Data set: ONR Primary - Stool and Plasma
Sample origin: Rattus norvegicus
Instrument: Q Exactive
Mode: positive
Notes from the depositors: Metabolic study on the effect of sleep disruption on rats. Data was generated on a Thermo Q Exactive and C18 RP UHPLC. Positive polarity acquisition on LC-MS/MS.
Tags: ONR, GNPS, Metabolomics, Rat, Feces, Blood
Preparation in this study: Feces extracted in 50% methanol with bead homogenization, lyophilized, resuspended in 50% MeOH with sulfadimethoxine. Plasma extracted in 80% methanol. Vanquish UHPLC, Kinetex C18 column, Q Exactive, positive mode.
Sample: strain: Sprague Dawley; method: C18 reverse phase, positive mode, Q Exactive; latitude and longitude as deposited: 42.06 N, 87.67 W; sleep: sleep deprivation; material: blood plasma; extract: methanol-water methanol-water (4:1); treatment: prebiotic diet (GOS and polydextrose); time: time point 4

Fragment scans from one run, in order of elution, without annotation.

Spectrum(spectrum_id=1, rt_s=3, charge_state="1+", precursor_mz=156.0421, peaks=[(72.9378,36),(73.9384,3),(74.0972,15),(74.9383,4),(90.9484,14),(108.9586,3),(113.9641,57),(114.9663,3),(115.9644,12),(130.0630,9),(131.9745,32),(132.9593,5),(133.9746,5),(156.0423,100)])

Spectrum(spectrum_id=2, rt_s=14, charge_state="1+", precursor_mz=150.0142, peaks=[(62.9826,73),(70.9545,1),(82.9455,32),(84.0811,2),(90.9036,2),(90.9772,2),(91.9039,1),(100.0248,3),(120.0035,100),(121.0071,1),(128.0196,3),(150.0139,59)])

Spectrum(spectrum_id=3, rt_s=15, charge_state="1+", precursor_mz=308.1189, peaks=[(74.0972,5),(80.9483,2),(84.0814,3),(128.0709,3),(130.0504,2),(134.0190,33),(140.0683,100),(141.0721,2),(173.0303,2),(191.0404,35),(191.0768,26),(192.0425,2),(192.0800,3),(221.0358,3)])

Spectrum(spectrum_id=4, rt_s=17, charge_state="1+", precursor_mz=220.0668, peaks=[(62.9825,9),(80.9485,16),(82.9456,6),(86.9936,5),(87.9776,20),(104.9928,27),(159.0506,56),(160.0546,5),(162.0502,12),(177.0612,100),(178.0650,5),(202.0567,3),(203.0390,12),(220.0669,57)])

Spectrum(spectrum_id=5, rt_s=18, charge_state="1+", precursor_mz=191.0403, peaks=[(62.9825,6),(132.9870,1),(134.0191,1),(173.0299,21),(174.0139,2),(174.0331,1),(174.9977,1),(191.0404,100)])

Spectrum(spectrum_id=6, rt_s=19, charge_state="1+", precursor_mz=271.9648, peaks=[(62.9825,5),(80.9485,14),(82.9452,5),(96.9223,14),(98.9194,6),(135.0035,2),(141.0662,2),(156.9486,2),(211.9956,2),(212.9744,3),(214.0065,100),(215.0096,3),(234.9816,2),(271.9655,8)])

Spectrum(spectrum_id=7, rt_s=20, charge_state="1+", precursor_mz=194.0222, peaks=[(58.0658,3),(58.0685,1),(80.9485,2),(82.9455,5),(96.8779,1),(102.9936,1),(118.0865,4),(134.0189,2),(135.0031,42),(135.0440,10),(136.0069,4),(142.0491,2),(169.0981,1),(194.0224,100)])

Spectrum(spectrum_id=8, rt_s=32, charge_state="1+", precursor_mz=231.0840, peaks=[(53.0573,4),(63.9935,4),(68.8999,5),(96.0058,6),(102.0558,19),(140.1083,7),(142.0864,7),(186.1131,14),(212.1555,6),(231.0842,100)])

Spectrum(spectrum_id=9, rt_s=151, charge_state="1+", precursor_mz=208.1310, peaks=[(50.9704,5),(52.9530,5),(84.9604,15),(149.0599,16),(178.9767,8),(184.9679,6),(203.9388,21),(208.1311,100)])

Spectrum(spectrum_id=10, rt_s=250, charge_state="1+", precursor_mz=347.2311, peaks=[(60.9990,7),(67.9776,5),(72.0299,6),(91.9057,8),(115.0400,11),(332.8131,6),(347.2300,100)])

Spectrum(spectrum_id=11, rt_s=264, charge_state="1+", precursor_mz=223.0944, peaks=[(56.9656,14),(132.9792,6),(176.9805,14),(182.9968,12),(199.0963,6),(199.9966,20),(201.0074,100),(219.0183,57),(223.0938,35)])

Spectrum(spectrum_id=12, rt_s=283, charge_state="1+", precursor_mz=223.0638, peaks=[(56.9658,55),(81.0707,47),(84.9601,31),(176.9810,75),(199.9973,100),(217.0743,42),(223.0641,42)])

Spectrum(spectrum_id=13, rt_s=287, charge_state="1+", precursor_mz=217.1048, peaks=[(70.0659,100),(72.0137,5),(80.9487,7),(91.9030,7),(95.9888,6),(97.0844,5),(117.9282,4),(157.0264,18),(217.1029,48)])

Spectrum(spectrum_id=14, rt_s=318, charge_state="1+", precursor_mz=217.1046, peaks=[(56.9341,5),(70.0658,8),(76.9669,6),(80.9485,10),(157.0260,26),(188.1614,7),(217.1046,100)])

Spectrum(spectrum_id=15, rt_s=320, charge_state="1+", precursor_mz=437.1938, peaks=[(102.9871,4),(104.8772,5),(164.8001,5),(301.9805,5),(437.1933,100)])

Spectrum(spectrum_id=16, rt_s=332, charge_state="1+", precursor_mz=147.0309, peaks=[(56.9653,2),(64.9280,6),(97.0082,4),(102.9899,3),(104.9082,3),(105.9547,2),(119.0857,2),(122.0195,9),(123.9646,27),(124.0151,100),(130.0289,7),(142.0257,16),(143.1509,2),(147.0311,5)])

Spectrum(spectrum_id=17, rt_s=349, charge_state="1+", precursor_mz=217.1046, peaks=[(51.9263,5),(80.9485,9),(157.0261,13),(173.1323,8),(178.9621,7),(217.1046,100)])

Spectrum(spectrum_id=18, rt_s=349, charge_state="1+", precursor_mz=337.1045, peaks=[(79.0541,3),(83.0861,5),(95.0859,4),(185.1319,4),(213.1642,6),(319.2423,7),(337.1045,100)])

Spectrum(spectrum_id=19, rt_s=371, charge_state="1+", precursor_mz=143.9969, peaks=[(56.9656,11),(62.9298,13),(70.0132,10),(79.0185,75),(84.9603,84),(88.0237,67),(97.0080,8),(102.9708,20),(103.9561,8),(120.9651,6),(120.9807,11),(121.9664,70),(122.0194,100),(134.0126,6)])

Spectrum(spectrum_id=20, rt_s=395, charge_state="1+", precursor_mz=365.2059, peaks=[(62.9825,14),(77.9695,1),(86.0441,1),(116.9926,2),(172.0467,3),(225.0858,3),(234.0068,1),(253.0804,7),(343.2136,1),(347.1956,12),(348.1985,1),(365.2063,100)])

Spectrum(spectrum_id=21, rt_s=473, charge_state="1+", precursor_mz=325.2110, peaks=[(71.0021,2),(222.1513,1),(325.2111,100)])

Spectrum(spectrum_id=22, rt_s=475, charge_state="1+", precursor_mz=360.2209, peaks=[(62.0297,4),(68.0183,4),(117.0079,5),(122.1043,6),(319.1943,69),(337.2049,100),(338.2054,11)])

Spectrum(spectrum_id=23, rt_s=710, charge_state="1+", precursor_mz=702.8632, peaks=[(62.9187,4),(90.9770,44),(91.9052,12),(158.9644,41),(217.9543,5),(226.9514,100),(294.9339,5),(362.9256,15),(417.3860,5),(587.5308,6)])

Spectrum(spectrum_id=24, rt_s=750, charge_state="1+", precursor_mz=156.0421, peaks=[(72.9378,66),(73.9382,5),(74.0971,13),(90.9482,25),(108.9586,7),(113.9640,100),(114.9649,9),(115.9645,14),(130.0630,11),(131.9743,66),(132.9588,5),(132.9758,6),(133.9745,8),(156.0421,89)])
